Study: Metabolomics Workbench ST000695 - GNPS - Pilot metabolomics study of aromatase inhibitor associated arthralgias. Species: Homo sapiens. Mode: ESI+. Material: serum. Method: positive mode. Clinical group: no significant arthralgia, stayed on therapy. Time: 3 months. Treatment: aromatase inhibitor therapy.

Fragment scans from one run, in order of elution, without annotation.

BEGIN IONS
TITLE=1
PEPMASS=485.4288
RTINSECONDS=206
100.113 100
324.239 47
323.228 47
342.240 24
485.424 22
341.239 18
443.233 14
191.062 14
384.236 6
END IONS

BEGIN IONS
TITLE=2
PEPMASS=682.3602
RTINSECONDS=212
682.370 100
637.337 26
665.328 8
581.283 5
665.354 5
581.261 5
637.292 5
531.276 3
119.086 3
411.177 3
680.183 2
307.113 2
133.069 2
353.185 1
545.240 1
59.062 1
297.118 1
237.158 1
END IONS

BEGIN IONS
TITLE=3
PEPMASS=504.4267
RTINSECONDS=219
428.364 100
446.372 48
195.036 40
504.428 38
165.093 7
164.080 3
116.967 3
407.327 2
59.062 2
195.896 1
196.032 1
END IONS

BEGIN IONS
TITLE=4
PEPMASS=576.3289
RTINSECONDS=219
531.272 100
576.330 91
119.085 31
397.196 19
559.474 12
133.067 10
411.178 9
279.232 6
496.420 4
263.133 4
135.081 3
558.473 3
243.099 3
479.381 3
133.097 2
263.117 2
559.308 2
516.214 2
462.976 2
523.447 2
111.047 2
541.459 2
235.147 1
129.061 1
307.129 1
307.110 1
116.968 1
END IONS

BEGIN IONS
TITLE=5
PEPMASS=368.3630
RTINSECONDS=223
59.064 100
368.361 55
351.239 23
307.971 11
101.060 9
333.202 8
149.022 6
333.289 6
100.113 3
81.070 2
71.087 1
END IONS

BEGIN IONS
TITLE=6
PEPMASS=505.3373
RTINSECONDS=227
505.339 100
59.062 22
429.369 12
447.374 10
195.035 6
165.088 3
447.402 3
391.347 2
133.065 2
164.076 2
487.341 2
470.356 2
462.978 1
196.034 1
END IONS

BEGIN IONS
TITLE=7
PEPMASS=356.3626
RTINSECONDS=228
59.063 100
253.140 24
339.343 16
227.130 16
339.223 10
249.184 8
356.358 7
242.113 6
298.320 5
161.095 4
311.299 2
69.036 2
236.972 2
57.069 2
END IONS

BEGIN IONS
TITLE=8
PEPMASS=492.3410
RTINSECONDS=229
492.341 100
195.035 58
475.298 50
363.173 33
419.229 18
307.100 11
419.241 9
457.342 9
116.969 6
251.048 4
433.278 4
251.038 2
429.102 1
152.983 1
END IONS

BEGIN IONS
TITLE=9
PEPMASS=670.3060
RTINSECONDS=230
653.278 100
597.211 17
653.355 7
541.150 6
409.064 2
329.103 2
END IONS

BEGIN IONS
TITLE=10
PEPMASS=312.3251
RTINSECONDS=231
312.327 100
118.087 39
295.184 11
256.262 7
256.276 4
221.115 4
295.222 2
57.071 2
267.155 1
239.127 1
295.087 1
295.147 1
251.994 1
239.148 1
165.054 1
71.089 1
97.101 1
139.114 1
74.099 1
295.267 1
116.969 1
60.081 1
95.050 1
195.039 1
193.124 1
60.089 1
END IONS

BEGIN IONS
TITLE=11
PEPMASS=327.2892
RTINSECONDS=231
310.312 100
251.044 17
293.287 15
152.060 13
215.019 12
275.273 12
98.986 12
168.056 8
153.070 8
310.336 5
309.284 5
219.205 5
59.061 5
57.076 5
309.271 5
251.005 4
251.056 4
239.239 4
228.089 4
123.117 4
97.105 4
109.105 4
138.999 3
310.287 3
135.124 3
254.252 3
228.103 3
100.077 3
END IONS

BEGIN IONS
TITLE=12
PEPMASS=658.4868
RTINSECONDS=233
658.490 100
177.090 30
598.422 9
459.254 8
133.063 4
641.449 1
133.092 1
END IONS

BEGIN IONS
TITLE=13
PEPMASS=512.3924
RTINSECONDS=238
327.201 100
177.089 92
421.359 71
495.378 50
467.357 41
379.339 37
351.345 34
477.341 32
477.370 28
477.383 28
467.377 27
101.059 27
83.084 26
495.402 24
87.047 14
449.344 13
333.306 13
133.091 13
175.107 10
113.061 8
END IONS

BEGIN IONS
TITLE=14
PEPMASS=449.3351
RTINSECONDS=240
449.339 100
59.063 78
195.041 7
243.017 5
116.969 5
328.955 4
417.330 4
254.999 3
432.173 2
286.872 2
232.989 2
389.099 1
389.257 1
69.079 1
END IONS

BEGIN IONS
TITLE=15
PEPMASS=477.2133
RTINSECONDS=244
435.168 100
229.001 64
477.211 60
183.042 23
417.155 19
379.105 16
165.032 14
117.010 7
147.018 5
271.049 4
460.298 4
195.038 3
361.094 3
380.346 2
199.170 2
83.051 1
82.990 1
101.075 1
159.024 1
354.875 1
END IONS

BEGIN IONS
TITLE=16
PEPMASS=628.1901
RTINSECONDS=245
371.100 100
355.068 93
628.192 59
445.120 29
223.064 22
341.016 17
281.051 16
266.999 16
429.087 13
611.284 10
593.156 10
285.004 5
297.082 5
389.112 5
207.031 5
268.973 4
611.171 4
225.046 4
149.047 3
237.084 3
241.071 3
299.062 3
73.048 3
221.079 2
359.020 2
415.040 2
611.366 2
555.234 2
END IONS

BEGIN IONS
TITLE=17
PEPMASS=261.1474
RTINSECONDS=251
98.976 100
158.999 38
226.181 25
99.978 25
159.030 24
116.989 18
141.042 16
201.063 16
177.006 15
141.035 13
140.002 13
99.988 8
160.036 5
159.967 3
END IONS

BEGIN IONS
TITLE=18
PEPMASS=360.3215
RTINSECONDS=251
360.322 100
163.077 32
105.035 15
343.093 5
136.925 3
93.066 2
85.033 1
END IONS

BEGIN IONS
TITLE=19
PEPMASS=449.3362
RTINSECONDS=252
59.063 100
449.334 86
END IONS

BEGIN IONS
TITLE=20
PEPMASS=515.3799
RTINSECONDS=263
515.380 100
353.289 13
480.375 12
394.971 10
59.063 7
413.310 6
237.091 6
412.967 5
357.278 4
395.305 3
335.290 3
216.952 2
497.373 2
354.262 1
335.277 1
237.071 1
195.042 1
END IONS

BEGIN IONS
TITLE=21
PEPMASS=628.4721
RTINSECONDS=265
628.477 100
177.090 30
371.100 14
611.427 10
355.069 10
223.064 5
445.120 4
415.232 4
133.064 4
266.997 3
429.083 2
593.159 2
281.058 2
453.339 2
341.017 2
285.000 2
485.340 1
453.358 1
611.483 1
569.352 1
477.355 1
355.212 1
281.041 1
195.039 1
177.113 1
439.341 1
610.431 1
445.134 1
END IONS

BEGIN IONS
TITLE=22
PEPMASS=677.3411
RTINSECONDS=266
677.348 100
617.439 22
59.064 10
617.185 2
184.072 1
END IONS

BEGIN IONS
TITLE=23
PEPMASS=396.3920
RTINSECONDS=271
59.063 100
149.024 40
396.394 38
379.214 16
249.080 8
101.061 7
261.153 4
71.087 3
113.134 3
119.074 2
355.224 2
55.056 1
57.073 1
162.095 1
217.138 1
295.184 1
END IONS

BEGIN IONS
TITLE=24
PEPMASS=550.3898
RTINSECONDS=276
165.091 100
550.393 86
429.372 46
205.129 3
195.037 3
END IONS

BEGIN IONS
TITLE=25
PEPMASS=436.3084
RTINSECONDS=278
436.310 100
376.286 46
419.166 24
394.304 11
149.024 10
374.275 9
419.152 7
127.149 5
147.114 4
419.300 4
419.324 3
418.337 2
394.285 2
394.326 2
71.086 1
276.164 1
98.977 1
85.101 1
153.055 1
END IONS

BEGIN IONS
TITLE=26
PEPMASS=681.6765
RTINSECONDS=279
344.350 100
681.678 22
621.304 7
59.063 2
584.472 1
343.356 1
496.269 1
END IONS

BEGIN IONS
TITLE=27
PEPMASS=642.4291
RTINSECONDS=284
625.406 100
642.434 44
625.322 26
119.087 18
505.348 17
385.291 10
487.341 7
491.336 5
239.235 4
624.326 4
512.180 3
129.057 3
369.228 3
569.263 3
487.319 2
512.195 2
357.271 2
623.420 1
505.303 1
405.744 1
491.322 1
END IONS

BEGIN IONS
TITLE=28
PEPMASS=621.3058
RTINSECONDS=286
621.304 100
509.182 51
565.244 33
453.121 17
335.177 10
279.115 10
223.053 10
271.206 7
433.151 4
397.058 3
215.143 3
297.125 1
241.063 1
619.316 1
243.175 1
241.195 1
213.163 1
377.090 1
159.082 1
205.042 1
321.028 1
193.042 1
147.119 1
244.998 1
57.074 1
END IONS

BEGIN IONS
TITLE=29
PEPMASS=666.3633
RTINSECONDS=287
666.362 100
621.306 98
509.182 11
565.243 8
453.122 3
433.152 2
335.176 2
279.114 2
271.207 1
223.053 1
END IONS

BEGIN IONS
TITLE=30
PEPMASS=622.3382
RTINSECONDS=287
510.187 100
566.249 74
509.183 35
454.125 26
223.053 18
453.121 17
336.180 14
279.115 13
565.244 13
335.177 11
280.118 11
272.210 10
224.056 8
271.207 7
434.156 5
433.152 5
215.144 4
398.063 4
397.059 4
216.148 3
620.319 3
241.064 2
297.125 2
243.175 2
298.129 2
159.082 1
377.090 1
END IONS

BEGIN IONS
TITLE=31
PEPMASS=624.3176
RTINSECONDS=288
624.313 100
568.252 13
512.193 13
511.186 12
567.250 5
455.123 5
456.129 3
224.057 2
510.188 2
336.181 2
223.052 2
280.118 2
272.207 2
337.185 2
454.124 2
338.185 2
281.119 2
225.059 2
279.118 1
273.213 1
622.318 1
335.177 1
399.071 1
271.208 1
434.159 1
215.143 1
244.178 1
435.155 1
END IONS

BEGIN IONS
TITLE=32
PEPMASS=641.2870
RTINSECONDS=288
624.315 100
512.190 14
568.253 14
623.309 12
511.189 10
567.250 5
510.186 3
455.127 3
456.128 2
336.182 2
337.183 2
280.118 1
281.120 1
224.056 1
454.124 1
272.209 1
223.051 1
END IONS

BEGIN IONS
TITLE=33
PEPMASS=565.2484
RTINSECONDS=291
565.243 100
509.182 67
453.120 17
223.052 13
279.114 9
335.176 5
271.205 4
397.058 4
215.143 2
241.062 2
297.123 2
159.080 1
205.041 1
243.173 1
END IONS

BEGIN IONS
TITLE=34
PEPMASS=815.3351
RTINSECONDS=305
815.333 100
195.036 90
219.173 17
116.968 7
798.508 6
686.378 6
658.374 5
163.110 3
686.358 2
184.073 2
658.349 2
580.333 2
134.979 1
196.976 1
496.283 1
574.246 1
END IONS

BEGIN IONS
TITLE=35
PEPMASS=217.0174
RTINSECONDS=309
217.019 100
173.082 10
175.987 7
199.098 7
98.976 6
157.019 3
155.074 3
116.973 3
111.050 3
158.012 2
55.057 2
83.051 2
98.962 1
END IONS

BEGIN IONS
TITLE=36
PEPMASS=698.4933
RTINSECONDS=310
639.466 100
515.463 73
385.295 44
119.086 36
653.449 34
501.364 26
653.430 20
519.372 17
519.353 16
239.234 16
367.282 11
638.459 11
519.398 10
501.339 10
638.447 7
129.053 7
111.046 6
END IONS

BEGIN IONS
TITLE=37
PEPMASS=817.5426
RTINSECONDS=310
817.540 100
688.395 56
632.329 24
219.173 22
744.450 19
470.224 14
800.513 14
526.290 11
576.252 7
582.349 6
364.187 6
179.105 6
163.112 5
576.279 5
697.510 4
713.494 2
184.075 2
308.118 2
638.456 2
235.175 1
195.041 1
346.166 1
757.519 1
744.486 1
147.081 1
END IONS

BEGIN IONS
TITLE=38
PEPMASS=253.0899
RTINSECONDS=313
195.036 100
116.969 63
59.064 43
253.088 7
152.990 4
134.978 4
114.953 3
88.936 2
195.996 2
159.015 1
227.170 1
END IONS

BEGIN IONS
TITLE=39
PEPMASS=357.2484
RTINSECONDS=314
357.252 100
340.352 64
348.245 37
162.947 24
236.238 19
180.956 9
254.151 5
240.026 4
81.067 4
93.072 4
222.013 3
119.085 2
136.932 2
229.126 1
222.031 1
69.070 1
END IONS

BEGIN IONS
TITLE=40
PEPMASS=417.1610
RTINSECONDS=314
417.157 100
357.248 65
348.246 16
366.253 7
147.115 6
228.998 6
162.946 5
236.231 4
271.209 4
361.093 3
279.114 3
57.074 3
305.031 3
335.175 3
240.028 3
241.071 2
215.142 2
205.047 2
223.053 2
184.074 2
86.101 2
136.928 2
281.130 2
357.747 1
243.173 1
234.903 1
223.047 1
287.022 1
END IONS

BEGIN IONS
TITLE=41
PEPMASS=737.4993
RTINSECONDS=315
737.507 100
638.460 46
697.515 34
514.458 30
638.424 17
184.072 16
706.517 12
698.503 10
639.431 3
END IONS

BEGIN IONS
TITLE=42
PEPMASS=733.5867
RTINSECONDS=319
675.541 100
733.582 60
184.073 42
715.585 2
125.000 1
716.578 1
END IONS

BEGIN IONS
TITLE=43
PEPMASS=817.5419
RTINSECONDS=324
817.541 100
219.174 78
564.337 68
782.509 28
688.389 27
346.174 17
632.327 17
744.455 16
217.157 14
260.164 6
720.526 4
759.571 3
163.111 2
576.266 2
179.106 2
508.274 2
757.478 1
203.142 1
526.290 1
161.096 1
675.108 1
772.517 1
702.539 1
END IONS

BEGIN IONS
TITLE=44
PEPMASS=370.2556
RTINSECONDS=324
370.256 100
361.248 23
162.947 21
262.250 13
180.963 7
184.072 5
118.920 4
195.034 3
136.933 2
107.084 1
END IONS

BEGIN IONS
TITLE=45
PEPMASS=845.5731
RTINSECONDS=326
845.571 100
195.036 24
787.588 7
741.502 6
787.622 6
785.525 5
219.173 4
785.449 3
725.551 3
724.535 3
116.968 2
786.484 2
768.426 2
760.520 2
184.084 2
59.065 1
517.228 1
184.072 1
505.297 1
116.976 1
803.493 1
741.534 1
662.473 1
564.348 1
END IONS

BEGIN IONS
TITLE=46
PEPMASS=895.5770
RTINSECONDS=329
701.554 100
895.581 18
184.073 15
723.530 2
END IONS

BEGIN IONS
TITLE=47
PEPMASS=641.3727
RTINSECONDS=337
195.036 100
641.370 21
116.969 6
371.046 2
624.335 2
624.312 2
196.044 1
134.977 1
447.390 1
END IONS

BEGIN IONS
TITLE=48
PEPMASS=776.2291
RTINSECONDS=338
776.229 100
371.100 43
355.069 39
184.074 39
445.119 22
341.016 18
741.193 18
429.089 17
503.107 15
281.051 14
593.462 11
223.065 8
297.083 8
185.077 7
717.440 5
266.994 5
723.553 4
415.031 4
268.974 3
540.459 3
519.131 2
519.168 2
745.032 2
125.001 2
299.053 2
389.106 1
690.471 1
149.046 1
END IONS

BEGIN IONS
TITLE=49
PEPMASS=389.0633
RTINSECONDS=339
195.036 100
116.968 28
371.055 17
389.067 5
134.979 4
152.987 1
329.009 1
310.999 1
371.098 1
268.955 1
END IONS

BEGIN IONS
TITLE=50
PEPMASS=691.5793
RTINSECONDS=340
184.073 100
185.076 36
186.077 12
673.542 5
124.997 2
689.344 2
END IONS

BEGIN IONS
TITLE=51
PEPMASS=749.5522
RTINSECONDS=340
749.550 100
690.479 22
566.483 16
747.165 3
184.073 2
691.557 2
526.492 1
185.072 1
END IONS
